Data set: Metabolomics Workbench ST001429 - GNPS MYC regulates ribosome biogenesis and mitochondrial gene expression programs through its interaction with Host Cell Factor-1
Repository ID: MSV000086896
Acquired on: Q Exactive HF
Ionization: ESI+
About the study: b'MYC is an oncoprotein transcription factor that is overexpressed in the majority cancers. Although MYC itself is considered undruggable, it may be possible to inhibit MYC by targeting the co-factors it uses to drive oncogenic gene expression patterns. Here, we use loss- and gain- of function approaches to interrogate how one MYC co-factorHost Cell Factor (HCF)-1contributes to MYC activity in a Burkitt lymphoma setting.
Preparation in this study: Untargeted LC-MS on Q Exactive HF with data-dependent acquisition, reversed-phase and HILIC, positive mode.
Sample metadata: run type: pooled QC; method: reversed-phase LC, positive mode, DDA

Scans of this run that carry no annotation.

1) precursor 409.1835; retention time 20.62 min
55.055:3 57.070:31 59.991:16 89.042:2 116.053:48 172.116:100 204.088:17 279.740:1 340.653:1 347.020:1

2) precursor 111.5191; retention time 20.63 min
78.999:8 79.997:3 88.004:100 89.002:38 97.010:27 98.007:11

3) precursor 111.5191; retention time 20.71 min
78.999:8 79.997:3 88.004:100 89.002:38 93.002:1 97.010:29 98.007:10 98.962:1 100.014:1

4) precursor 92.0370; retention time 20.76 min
52.019:20 59.931:10 82.990:6 86.940:5 89.002:100 90.001:13

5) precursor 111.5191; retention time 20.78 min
78.999:8 79.997:3 88.004:100 89.002:43 97.010:28 98.007:9

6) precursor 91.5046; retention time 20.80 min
52.018:16 59.930:6 65.017:5 75.105:5 88.004:11 89.002:100

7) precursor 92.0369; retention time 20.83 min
52.019:26 59.931:9 79.997:6 81.899:6 89.002:100 90.001:6

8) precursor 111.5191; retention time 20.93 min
78.999:7 79.997:3 88.004:100 89.002:43 97.010:27 98.007:13 98.961:1 106.015:1

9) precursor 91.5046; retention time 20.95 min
52.019:15 59.931:10 65.026:5 79.997:5 86.941:10 88.004:7 89.002:100

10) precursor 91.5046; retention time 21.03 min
52.019:19 59.931:7 63.180:5 63.783:6 89.002:100

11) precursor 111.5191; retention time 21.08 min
78.999:6 79.997:3 88.004:100 89.002:35 97.010:27 98.007:11 98.961:2

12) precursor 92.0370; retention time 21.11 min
52.019:18 59.930:14 89.002:100 90.000:9

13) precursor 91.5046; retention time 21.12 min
52.019:15 59.931:8 67.915:3 88.004:5 89.002:100

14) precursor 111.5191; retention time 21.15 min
78.999:5 79.996:2 88.004:100 89.002:39 97.010:29 98.007:9 106.015:2

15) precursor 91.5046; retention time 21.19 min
52.019:19 59.930:11 79.997:7 82.868:5 89.002:100

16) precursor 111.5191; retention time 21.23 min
78.999:6 79.997:3 88.004:100 89.002:39 97.010:27 98.007:11 98.962:1

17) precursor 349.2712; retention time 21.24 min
57.070:16 71.086:46 85.101:24 291.104:5 349.271:100

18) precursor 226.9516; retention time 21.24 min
66.026:4 90.977:100 158.964:23

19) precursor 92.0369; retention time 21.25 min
50.238:5 50.484:5 52.018:27 59.930:15 75.240:8 81.472:5 89.002:100

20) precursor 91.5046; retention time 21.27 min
52.019:17 59.931:10 86.942:5 88.005:7 89.002:100 89.109:5

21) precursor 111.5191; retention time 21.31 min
78.999:8 79.997:2 88.004:100 89.002:38 97.010:28 98.007:10

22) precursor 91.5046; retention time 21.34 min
52.019:17 59.931:12 79.997:5 88.004:6 89.002:100

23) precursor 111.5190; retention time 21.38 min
78.999:7 79.997:2 88.004:100 89.002:43 97.010:26 98.007:12 98.961:2

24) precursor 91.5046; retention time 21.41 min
52.019:13 59.931:14 79.997:5 86.941:7 88.004:6 89.002:100

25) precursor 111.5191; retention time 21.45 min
78.999:7 79.997:3 88.004:100 89.002:37 97.010:26 98.007:10

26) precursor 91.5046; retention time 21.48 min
52.018:21 56.971:6 59.930:7 70.031:6 79.996:8 85.051:5 86.942:7 89.002:100

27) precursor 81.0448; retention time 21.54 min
54.034:13 56.965:100 79.018:3 81.045:4

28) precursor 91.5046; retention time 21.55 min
52.019:19 59.930:10 79.997:8 88.004:7 89.002:100

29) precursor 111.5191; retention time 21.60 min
78.999:9 79.997:3 88.004:100 89.002:43 97.010:26 98.007:12 98.962:1

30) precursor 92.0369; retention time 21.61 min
52.019:22 59.931:10 63.048:5 87.916:5 89.002:100 90.001:14

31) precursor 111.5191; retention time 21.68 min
57.935:1 78.999:7 79.997:3 88.004:100 89.002:40 97.010:28 98.007:10

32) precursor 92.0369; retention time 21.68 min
52.019:26 59.931:10 86.941:6 89.002:100

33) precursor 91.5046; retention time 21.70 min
52.019:27 52.021:5 59.931:8 65.026:6 86.941:9 88.004:5 89.002:100

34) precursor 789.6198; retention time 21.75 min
60.081:3 86.096:12 92.929:1 125.000:5 184.073:100 185.077:14 604.533:3 789.620:2

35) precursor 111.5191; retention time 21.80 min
57.935:1 78.999:7 79.997:2 88.004:100 89.002:40 97.010:25 98.007:11 98.961:1

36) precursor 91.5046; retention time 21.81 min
52.019:22 59.930:10 79.997:17 89.002:100

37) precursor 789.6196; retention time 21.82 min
60.081:3 86.096:14 87.100:1 125.000:6 184.073:100 185.077:14 604.543:1 789.614:1

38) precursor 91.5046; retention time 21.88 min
52.019:26 59.930:10 86.941:9 88.004:10 89.002:100

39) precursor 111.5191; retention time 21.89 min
78.999:6 79.997:2 88.004:100 89.002:41 97.010:27 98.007:11 106.015:1

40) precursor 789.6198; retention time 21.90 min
60.081:3 81.070:2 86.097:13 125.000:4 134.139:2 147.154:2 151.816:2 184.074:100 185.077:13 604.536:5

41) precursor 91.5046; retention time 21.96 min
52.019:14 55.942:4 59.931:10 62.892:4 67.950:5 86.941:6 89.002:100

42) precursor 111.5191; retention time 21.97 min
78.999:6 79.997:3 88.004:100 89.002:38 97.010:25 98.007:12

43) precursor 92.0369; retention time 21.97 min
52.019:27 59.931:13 79.997:10 86.941:7 89.002:100 90.001:11 92.037:6

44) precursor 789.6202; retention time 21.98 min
60.081:3 86.096:10 124.999:4 184.074:100 185.077:12 227.093:2 303.921:3 588.944:2 604.540:5 789.614:3

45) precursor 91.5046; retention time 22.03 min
52.019:19 59.930:9 61.060:6 89.002:100

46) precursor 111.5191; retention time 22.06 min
69.994:1 78.999:9 79.997:3 88.004:100 89.002:43 97.010:26 98.007:11 98.962:2 106.015:1

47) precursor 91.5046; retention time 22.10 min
52.018:17 59.931:12 76.933:5 89.002:100

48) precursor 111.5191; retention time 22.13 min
78.999:6 79.997:4 88.004:100 89.002:38 97.010:27 98.007:11

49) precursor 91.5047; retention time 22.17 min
50.962:5 52.018:17 59.930:9 64.991:5 79.996:6 88.005:6 89.002:100

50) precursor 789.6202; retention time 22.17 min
60.081:4 65.994:2 86.096:11 117.857:2 125.000:5 184.073:100 185.077:12 243.163:2 387.107:2 604.535:3

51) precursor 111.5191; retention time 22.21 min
69.994:1 78.999:7 79.997:3 88.004:100 89.002:41 97.010:28 98.007:10 98.962:2

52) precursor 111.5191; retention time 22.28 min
57.935:1 78.999:7 79.997:2 88.004:100 89.002:42 97.010:27 98.007:10 98.962:1

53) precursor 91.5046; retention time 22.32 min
52.019:11 59.931:12 79.996:5 86.941:7 89.002:100

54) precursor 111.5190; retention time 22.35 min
78.999:8 79.997:2 88.004:100 89.002:42 97.010:27 98.007:12 98.962:1

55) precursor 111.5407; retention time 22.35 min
78.999:8 79.997:2 88.004:100 89.002:48 97.010:28 98.007:13 98.961:2

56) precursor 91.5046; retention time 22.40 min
52.019:16 59.930:7 65.096:5 89.002:100

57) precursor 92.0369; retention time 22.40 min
52.019:32 54.963:6 61.885:5 65.069:7 74.926:6 89.002:100 90.001:9

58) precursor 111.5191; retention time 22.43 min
78.999:6 79.997:3 88.004:100 89.002:41 97.010:26 98.007:10 98.962:2

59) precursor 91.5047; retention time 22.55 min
52.019:19 59.930:14 79.996:5 89.002:100

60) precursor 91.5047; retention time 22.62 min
52.019:17 56.965:7 59.931:6 74.987:6 79.997:12 86.095:6 86.942:7 89.002:100

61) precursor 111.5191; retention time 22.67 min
78.999:6 79.997:4 88.004:100 89.002:40 97.010:26 98.007:8 106.015:1

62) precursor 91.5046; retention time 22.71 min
52.019:20 59.931:10 79.997:10 86.941:5 89.002:100

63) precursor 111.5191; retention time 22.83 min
78.999:8 79.997:2 88.004:100 89.002:39 97.010:25 98.007:12 98.961:2 106.015:2

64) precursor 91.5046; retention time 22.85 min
52.019:17 59.931:10 79.997:8 89.002:100

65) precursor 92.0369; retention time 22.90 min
52.019:35 59.931:12 89.002:100 90.001:16

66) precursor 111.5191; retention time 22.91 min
57.935:1 69.994:1 78.999:7 79.997:3 88.004:100 89.002:39 97.010:27 98.007:10 98.962:1

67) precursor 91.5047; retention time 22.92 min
52.019:12 59.930:8 79.997:7 89.002:100

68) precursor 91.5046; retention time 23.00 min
52.019:21 54.937:5 59.931:10 79.997:9 88.004:10 89.002:100

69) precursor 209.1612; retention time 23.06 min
56.965:42 57.070:24 95.085:21 112.964:21 117.960:24 149.100:24 189.150:100 198.155:95 207.160:30 209.158:37

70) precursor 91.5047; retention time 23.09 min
52.019:12 59.931:6 79.997:8 88.004:6 89.002:100

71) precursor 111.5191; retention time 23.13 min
78.999:7 79.996:2 88.004:100 89.002:35 97.010:27 98.007:10

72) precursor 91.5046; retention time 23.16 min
52.019:16 59.931:11 79.997:7 86.941:9 88.004:6 89.002:100

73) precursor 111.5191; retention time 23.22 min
78.999:7 79.997:2 88.004:100 89.002:37 97.010:26 98.007:11

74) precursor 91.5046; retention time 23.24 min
52.019:17 59.931:10 79.996:7 88.005:6 89.002:100

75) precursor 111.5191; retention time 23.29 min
78.999:8 79.997:2 88.004:100 89.002:38 97.010:31 98.007:11 98.961:2

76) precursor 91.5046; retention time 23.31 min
52.019:17 59.931:9 86.940:4 88.004:5 89.002:100

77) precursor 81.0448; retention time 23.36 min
54.034:13 56.965:100 70.013:2 79.018:4 81.045:6

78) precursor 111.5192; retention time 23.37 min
78.999:7 79.997:3 88.004:100 89.002:38 97.010:25 98.007:12

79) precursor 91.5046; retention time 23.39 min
52.019:16 59.931:11 67.425:4 88.503:8 89.002:100 89.503:6

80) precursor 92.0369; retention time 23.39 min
52.019:19 59.931:9 79.016:5 89.002:100 90.001:11

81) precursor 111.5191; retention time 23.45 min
78.999:7 79.997:2 88.004:100 89.002:37 97.010:28 98.007:10 98.962:1 100.014:1

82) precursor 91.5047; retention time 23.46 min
52.019:23 53.732:4 59.930:8 64.588:5 66.319:4 66.669:6 86.695:5 88.190:5 88.503:12 89.002:100

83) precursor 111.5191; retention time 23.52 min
57.935:2 78.999:9 79.997:3 88.004:100 89.002:45 97.010:33 98.007:9 98.961:1

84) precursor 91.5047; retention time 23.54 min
52.019:12 59.931:10 65.031:5 89.002:100

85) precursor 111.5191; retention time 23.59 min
57.935:1 78.999:7 79.997:3 88.004:100 89.002:42 97.010:28 98.007:10 98.962:2

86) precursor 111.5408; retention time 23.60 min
78.999:8 79.997:2 81.026:1 88.004:100 89.002:43 97.010:25 98.007:9 106.015:1

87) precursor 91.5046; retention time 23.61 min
52.018:11 59.931:8 86.941:5 88.004:5 89.002:100

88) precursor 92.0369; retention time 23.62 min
52.019:16 59.931:11 79.997:5 86.941:5 89.002:100 90.001:14

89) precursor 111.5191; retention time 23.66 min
57.935:1 78.999:7 79.018:1 79.997:3 88.004:100 89.002:41 97.010:30 98.007:13

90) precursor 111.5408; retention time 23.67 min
78.999:7 79.997:4 88.004:100 89.002:43 97.010:26 98.007:10 98.961:1

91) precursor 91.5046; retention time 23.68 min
52.019:9 56.965:7 57.935:3 59.931:7 67.947:3 88.004:4 89.002:100

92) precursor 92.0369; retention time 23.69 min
52.018:21 52.068:5 59.930:15 79.997:7 86.941:8 89.002:100 90.001:19

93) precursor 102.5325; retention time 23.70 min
56.965:100 61.008:5 70.013:36 74.060:1 75.021:1 79.018:58 88.023:15

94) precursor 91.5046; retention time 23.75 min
52.019:11 56.965:6 57.935:4 59.931:15 71.992:3 79.997:6 86.941:6 88.004:8 89.002:100

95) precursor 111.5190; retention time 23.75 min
78.999:9 79.997:4 88.004:100 89.002:41 97.010:26 98.007:12 98.961:1

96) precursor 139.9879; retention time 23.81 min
57.935:8 74.097:19 98.962:19 116.916:8 116.972:100 129.125:7

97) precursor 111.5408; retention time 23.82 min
56.965:2 57.935:1 78.999:7 79.997:2 88.004:100 89.002:41 97.010:29 98.007:11 98.962:2

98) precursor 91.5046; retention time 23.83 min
52.019:8 55.042:3 56.965:11 59.930:10 76.933:3 78.989:2 79.997:3 86.941:5 88.004:4 89.002:100

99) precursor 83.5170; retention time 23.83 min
52.940:5 59.961:6 60.958:100 61.953:5

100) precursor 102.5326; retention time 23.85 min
56.965:100 61.007:5 65.961:1 70.013:38 79.018:67 88.023:13
